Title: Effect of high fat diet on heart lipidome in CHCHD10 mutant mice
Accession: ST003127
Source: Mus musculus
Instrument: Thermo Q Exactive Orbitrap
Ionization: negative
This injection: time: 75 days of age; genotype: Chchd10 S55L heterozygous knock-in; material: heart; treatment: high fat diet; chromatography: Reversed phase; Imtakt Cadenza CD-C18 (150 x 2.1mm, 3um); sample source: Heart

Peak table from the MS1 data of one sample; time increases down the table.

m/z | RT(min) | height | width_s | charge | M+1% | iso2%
552.319 | 6.52 | 1.9e5 | 9 | - | - | -
626.266 | 6.52 | 1.4e5 | 8 | 1 | 49 | -
1078.643 | 6.52 | 1.3e5 | 8 | 1 | 83 | -
751.270 | 6.52 | 1.2e5 | 12 | - | - | -
483.325 | 6.52 | 1.1e5 | 7 | - | - | -
1091.640 | 6.52 | 1.1e5 | 8 | 1 | 49 | -
1009.639 | 6.52 | 1.0e5 | 7 | 1 | 47 | -
633.268 | 6.52 | 1.0e5 | 9 | 1 | 36 | -
611.284 | 6.52 | 1.0e5 | 9 | 1 | 49 | 38
1129.641 | 6.52 | 9.5e4 | 6 | 1 | 37 | -
706.292 | 6.52 | 9.3e4 | 12 | - | - | -
1006.687 | 6.52 | 8.1e4 | 8 | 1 | 26 | -
1501.989 | 6.52 | 7.4e4 | 6 | - | - | -
612.200 | 6.52 | 6.3e4 | 6 | - | - | -
439.273 | 6.52 | 6.0e4 | 9 | - | - | -
485.054 | 6.52 | 6.0e4 | 7 | - | - | -
1051.624 | 6.52 | 5.8e4 | 7 | - | - | -
548.333 | 6.52 | 5.4e4 | 8 | - | - | -
701.252 | 6.52 | 4.7e4 | 7 | - | - | -
559.270 | 6.52 | 4.6e4 | 7 | - | - | -
655.250 | 6.52 | 4.5e4 | 8 | - | - | -
601.306 | 6.52 | 4.5e4 | 7 | - | - | -
485.612 | 6.52 | 4.3e4 | 9 | - | - | -
1069.658 | 6.52 | 3.9e4 | 5 | - | - | -
396.146 | 6.52 | 3.9e4 | 63 | - | - | -
546.281 | 6.54 | 4.0e5 | 11 | 1 | 21 | -
986.621 | 6.54 | 2.0e5 | 7 | 1 | 72 | -
592.362 | 6.54 | 1.5e5 | 9 | 1 | 34 | -
1054.608 | 6.54 | 6.6e4 | 6 | - | - | -
536.253 | 6.54 | 5.8e4 | 7 | - | - | -
773.262 | 6.54 | 4.6e4 | 12 | - | - | -
582.308 | 6.54 | 4.3e4 | 6 | - | - | -
248.922 | 6.54 | 4.3e4 | 21 | - | - | -
1191.610 | 6.54 | 3.9e4 | 8 | - | - | -
563.272 | 6.56 | 1.6e5 | 9 | 1 | 27 | -
576.271 | 6.56 | 6.9e4 | 8 | - | - | -
608.252 | 6.56 | 5.6e4 | 9 | - | - | -
654.278 | 6.56 | 5.0e4 | 9 | - | - | -
721.239 | 6.56 | 4.4e4 | 6 | - | - | -
1071.600 | 6.56 | 4.3e4 | 9 | - | - | -
774.277 | 6.56 | 4.0e4 | 12 | - | - | -
679.271 | 6.56 | 4.0e4 | 11 | - | - | -
562.255 | 6.56 | 3.8e4 | 9 | - | - | -
506.289 | 6.56 | 3.5e4 | 6 | - | - | -
723.238 | 6.56 | 3.3e4 | 9 | - | - | -
614.268 | 6.58 | 1.1e5 | 14 | - | - | -
1107.648 | 6.58 | 1.0e5 | 7 | 1 | 74 | -
690.273 | 6.58 | 5.8e4 | 12 | - | - | -
598.253 | 6.58 | 5.6e4 | 7 | 1 | 61 | -
699.250 | 6.58 | 4.4e4 | 14 | - | - | -
767.238 | 6.58 | 3.4e4 | 14 | - | - | -
1085.665 | 6.60 | 8.2e4 | 6 | 1 | 48 | -
729.279 | 6.60 | 7.1e4 | 9 | 1 | 39 | -
645.335 | 6.60 | 7.0e4 | 9 | - | - | -
464.315 | 6.60 | 6.8e4 | 5 | - | - | -
700.274 | 6.60 | 5.4e4 | 12 | - | - | -
819.257 | 6.60 | 4.3e4 | 11 | 1 | 52 | -
594.344 | 6.60 | 4.0e4 | 4 | - | - | -
684.299 | 6.62 | 1.8e5 | 8 | 1 | 32 | -
735.296 | 6.62 | 1.6e5 | 8 | 1 | 39 | -
719.279 | 6.62 | 1.0e5 | 8 | - | - | -
695.428 | 6.62 | 9.8e4 | 7 | 1 | 42 | -
592.324 | 6.62 | 7.0e4 | 7 | 1 | 54 | -
697.358 | 6.62 | 5.8e4 | 8 | - | - | -
657.279 | 6.62 | 5.7e4 | 7 | - | - | -
752.285 | 6.62 | 5.5e4 | 8 | - | - | -
803.283 | 6.62 | 5.1e4 | 8 | - | - | -
797.267 | 6.62 | 4.6e4 | 7 | - | - | -
758.423 | 6.62 | 3.6e4 | 5 | 1 | 67 | -
769.234 | 6.62 | 3.4e4 | 5 | - | - | -
787.268 | 6.62 | 3.2e4 | 6 | - | - | -
1199.649 | 6.62 | 3.2e4 | 5 | - | - | -
511.304 | 6.66 | 4.1e4 | 8 | - | - | -
725.266 | 6.66 | 3.3e4 | 7 | - | - | -
595.319 | 6.68 | 2.7e5 | 10 | 1 | 32 | -
671.268 | 6.68 | 2.1e5 | 7 | 1 | 34 | 34
681.297 | 6.70 | 2.7e5 | 8 | 1 | 35 | 8
459.295 | 6.72 | 8.9e4 | 37 | 1 | 28 | -
390.269 | 6.74 | 2.8e5 | 8 | 1 | 24 | 4
526.352 | 6.76 | 2.3e5 | 8 | 1 | 27 | 5
550.352 | 6.76 | 5.3e4 | 10 | 1 | 31 | -
554.347 | 6.78 | 3.3e5 | 9 | 1 | 29 | 6
504.310 | 6.78 | 5.7e4 | 7 | 1 | 24 | -
689.326 | 6.78 | 4.4e4 | 9 | 1 | 65 | -
520.246 | 6.88 | 3.6e4 | 7 | - | - | -
918.991 | 6.88 | 3.4e4 | 7 | - | - | -
504.272 | 6.90 | 3.0e5 | 9 | 1 | 27 | 6
511.305 | 6.90 | 2.9e5 | 9 | 1 | 27 | 5
521.262 | 6.90 | 1.3e5 | 9 | 1 | 26 | -
572.259 | 6.90 | 1.2e5 | 9 | 1 | 34 | -
552.368 | 6.90 | 9.5e4 | 9 | 1 | 32 | -
694.431 | 6.90 | 4.9e4 | 10 | - | - | -
534.262 | 6.90 | 4.6e4 | 9 | 1 | 25 | -
556.243 | 6.90 | 4.6e4 | 9 | 1 | 19 | -
640.247 | 6.90 | 4.3e4 | 9 | 1 | 21 | -
494.243 | 6.90 | 4.0e4 | 9 | - | - | -
589.251 | 6.90 | 3.7e4 | 9 | 1 | 28 | -
566.242 | 6.90 | 3.6e4 | 9 | 1 | 33 | -
472.365 | 6.98 | 4.8e4 | 7 | 1 | 33 | -
647.351 | 7.00 | 1.3e5 | 10 | 1 | 40 | 9
283.265 | 7.00 | 8.2e4 | 10 | 1 | 18 | -
466.294 | 7.04 | 1.2e5 | 9 | 1 | 24 | -
438.300 | 7.04 | 6.5e4 | 9 | 1 | 23 | -
530.287 | 7.06 | 1.3e5 | 10 | 1 | 25 | 5
547.278 | 7.06 | 5.6e4 | 9 | 1 | 23 | -
598.275 | 7.06 | 5.2e4 | 9 | 1 | 24 | -
309.280 | 7.06 | 3.3e4 | 9 | - | - | -
271.228 | 7.14 | 1.1e5 | 10 | 1 | 21 | -
653.342 | 7.14 | 3.8e4 | 9 | - | - | -
636.351 | 7.16 | 1.9e5 | 9 | 1 | 32 | 8
585.353 | 7.16 | 1.1e5 | 9 | 1 | 32 | 8
704.338 | 7.16 | 7.2e4 | 9 | 1 | 31 | -
508.341 | 7.16 | 4.9e4 | 7 | 1 | 27 | -
558.334 | 7.16 | 4.7e4 | 9 | 1 | 29 | 32
620.335 | 7.16 | 3.9e4 | 9 | - | - | -
464.316 | 7.18 | 4.2e4 | 7 | 1 | 33 | -
550.318 | 7.21 | 1.1e5 | 9 | 1 | 31 | -
523.299 | 7.21 | 5.3e4 | 7 | - | - | -
626.349 | 7.31 | 7.4e4 | 9 | 1 | 30 | -
516.391 | 7.31 | 3.3e4 | 10 | 1 | 33 | -
762.296 | 7.41 | 4.9e4 | 8 | - | - | -
695.311 | 7.41 | 4.8e4 | 9 | - | - | -
594.341 | 7.41 | 3.9e4 | 5 | - | - | -
297.243 | 7.43 | 3.6e5 | 8 | 1 | 27 | -
576.332 | 7.43 | 1.9e5 | 7 | - | - | -
249.978 | 7.43 | 1.5e5 | 5 | - | - | -
788.298 | 7.43 | 1.2e5 | 13 | - | - | -
235.926 | 7.43 | 1.1e5 | 5 | - | - | -
711.298 | 7.43 | 1.0e5 | 7 | - | - | -
549.313 | 7.43 | 9.3e4 | 7 | - | - | -
718.289 | 7.43 | 6.6e4 | 10 | - | - | -
851.281 | 7.43 | 5.7e4 | 7 | - | - | -
299.919 | 7.43 | 5.2e4 | 18 | - | - | -
850.266 | 7.43 | 5.2e4 | 13 | - | - | -
1261.677 | 7.43 | 5.2e4 | 8 | - | - | -
382.221 | 7.43 | 4.1e4 | 3 | - | - | -
665.354 | 7.43 | 3.9e4 | 8 | - | - | -
688.321 | 7.45 | 2.8e5 | 12 | - | - | -
1081.697 | 7.45 | 1.7e5 | 8 | 1 | 79 | 67
756.308 | 7.45 | 1.4e5 | 13 | - | - | -
834.295 | 7.45 | 1.2e5 | 13 | - | - | -
781.273 | 7.45 | 1.1e5 | 10 | - | - | -
1211.685 | 7.45 | 1.0e5 | 9 | 1 | 61 | -
789.313 | 7.45 | 9.7e4 | 15 | 1 | 39 | -
1149.684 | 7.45 | 9.7e4 | 6 | - | - | -
669.315 | 7.45 | 9.0e4 | 5 | - | - | -
755.297 | 7.45 | 7.9e4 | 12 | - | - | -
683.328 | 7.45 | 5.9e4 | 13 | - | - | -
730.275 | 7.45 | 5.5e4 | 6 | - | - | -
283.264 | 7.45 | 5.5e4 | 9 | - | - | -
918.255 | 7.45 | 5.4e4 | 9 | - | - | -
777.429 | 7.45 | 5.2e4 | 7 | - | - | -
513.337 | 7.45 | 5.2e4 | 7 | - | - | -
772.284 | 7.45 | 3.2e4 | 6 | - | - | -
652.323 | 7.47 | 4.0e5 | 12 | - | - | -
698.320 | 7.47 | 3.9e5 | 10 | 1 | 34 | 5
1227.700 | 7.47 | 3.1e5 | 9 | 1 | 72 | 22
713.283 | 7.47 | 2.2e5 | 10 | - | - | -
293.176 | 7.47 | 2.2e5 | 15 | - | - | -
766.307 | 7.47 | 2.1e5 | 12 | 1 | 46 | 12
1143.695 | 7.47 | 1.4e5 | 7 | 1 | 86 | -
1243.673 | 7.47 | 1.1e5 | 6 | 1 | 116 | -
1221.680 | 7.47 | 9.9e4 | 8 | 1 | 90 | 29
738.275 | 7.47 | 9.8e4 | 9 | 1 | 25 | -
1175.686 | 7.47 | 9.7e4 | 8 | - | - | -
1166.673 | 7.47 | 8.3e4 | 6 | - | - | -
722.331 | 7.47 | 7.1e4 | 14 | - | - | -
715.310 | 7.47 | 6.9e4 | 10 | - | - | -
1191.645 | 7.47 | 6.8e4 | 5 | - | - | -
1289.668 | 7.47 | 6.3e4 | 7 | 1 | 91 | -
834.531 | 7.47 | 6.2e4 | 10 | - | - | -
763.267 | 7.47 | 5.2e4 | 10 | - | - | -
1279.668 | 7.47 | 3.2e4 | 10 | - | - | -
1108.715 | 7.49 | 3.8e5 | 8 | 1 | 56 | 21
626.320 | 7.49 | 3.3e5 | 12 | 1 | 36 | 30
772.324 | 7.49 | 2.7e5 | 13 | 1 | 37 | -
1176.701 | 7.49 | 2.3e5 | 8 | 1 | 46 | 26
716.292 | 7.49 | 2.1e5 | 10 | 1 | 41 | -
720.311 | 7.49 | 2.0e5 | 13 | - | - | -
714.292 | 7.49 | 1.9e5 | 9 | - | - | -
682.342 | 7.49 | 1.2e5 | 10 | - | - | -
709.441 | 7.49 | 9.7e4 | 9 | - | - | -
1003.673 | 7.49 | 8.1e4 | 6 | 1 | 83 | -
696.306 | 7.49 | 6.7e4 | 12 | - | - | -
548.297 | 7.49 | 5.9e4 | 9 | - | - | -
668.287 | 7.49 | 5.9e4 | 10 | - | - | -
778.279 | 7.49 | 5.6e4 | 9 | - | - | -
666.399 | 7.49 | 5.4e4 | 12 | - | - | -
1193.691 | 7.49 | 5.4e4 | 7 | - | - | -
678.292 | 7.49 | 5.4e4 | 13 | - | - | -
684.333 | 7.49 | 5.3e4 | 6 | - | - | -
750.329 | 7.49 | 5.2e4 | 13 | - | - | -
1217.672 | 7.49 | 5.1e4 | 7 | - | - | -
653.341 | 7.51 | 4.2e5 | 13 | 1 | 44 | 7
568.325 | 7.51 | 2.3e5 | 9 | - | - | -
694.307 | 7.51 | 1.4e5 | 13 | - | - | -
612.388 | 7.51 | 1.2e5 | 9 | 1 | 23 | -
271.228 | 7.51 | 1.2e5 | 8 | - | - | -
782.279 | 7.51 | 1.0e5 | 7 | - | - | -
1295.689 | 7.51 | 1.0e5 | 9 | 1 | 23 | -
